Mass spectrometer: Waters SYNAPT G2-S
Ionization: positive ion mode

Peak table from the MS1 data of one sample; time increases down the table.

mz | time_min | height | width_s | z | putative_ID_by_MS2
591.316 | 6.23 | 6.7e4 | 14 | 1 |
823.427 | 6.23 | 3.3e4 | 21 | 1 |
593.331 | 6.23 | 2.8e4 | 30 | - |
845.409 | 6.23 | 4.2e3 | 30 | 1 |
749.383 | 6.23 | 2.7e3 | 47 | - |
820.428 | 6.23 | 2.1e3 | 17 | - |
844.457 | 6.23 | 1.8e3 | 47 | - |
789.419 | 6.23 | 1.8e3 | 47 | - |
725.384 | 6.23 | 1.7e3 | 35 | - |
624.347 | 6.23 | 1.6e3 | 44 | - |
132.102 | 6.31 | 4.8e3 | 34 | - |
841.425 | 6.31 | 2.3e3 | 34 | - |
673.503 | 6.31 | 2.0e3 | 47 | 1 |
845.441 | 6.37 | 2.8e3 | 18 | - |
502.260 | 6.37 | 2.3e3 | 16 | - |
462.267 | 6.44 | 5.8e4 | 16 | 1 | C26H40NO4S+
480.277 | 6.44 | 2.1e4 | 21 | 1 |
520.270 | 6.44 | 1.2e4 | 16 | 1 |
498.287 | 6.44 | 9.2e3 | 21 | 1 |
618.238 | 6.44 | 5.8e3 | 16 | - |
542.252 | 6.44 | 5.3e3 | 16 | 1 |
337.253 | 6.44 | 5.1e3 | 16 | - |
536.235 | 6.44 | 3.8e3 | 16 | - |
806.568 | 6.44 | 3.5e3 | 51 | 1 |
759.573 | 6.44 | 2.9e3 | 60 | - |
784.583 | 6.44 | 2.3e3 | 60 | - |
780.550 | 6.44 | 1.9e3 | 81 | - |
391.207 | 6.44 | 1.9e3 | 25 | - |
790.394 | 6.44 | 1.6e3 | 46 | - |
764.522 | 6.52 | 6.3e3 | 101 | - |
439.341 | 6.52 | 3.3e3 | 65 | - |
397.256 | 6.52 | 1.9e3 | 42 | - |
641.514 | 6.52 | 1.8e3 | 51 | - |
795.395 | 6.58 | 4.5e3 | 30 | - |
807.431 | 6.58 | 1.7e3 | 26 | - |
740.526 | 6.67 | 1.9e4 | 17 | 1 |
371.258 | 6.73 | 3.7e4 | 26 | - | C24H35O3+
599.503 | 6.73 | 2.4e4 | 174 | 1 |
351.214 | 6.73 | 8.8e3 | 17 | 1 |
678.357 | 6.73 | 8.2e3 | 34 | - |
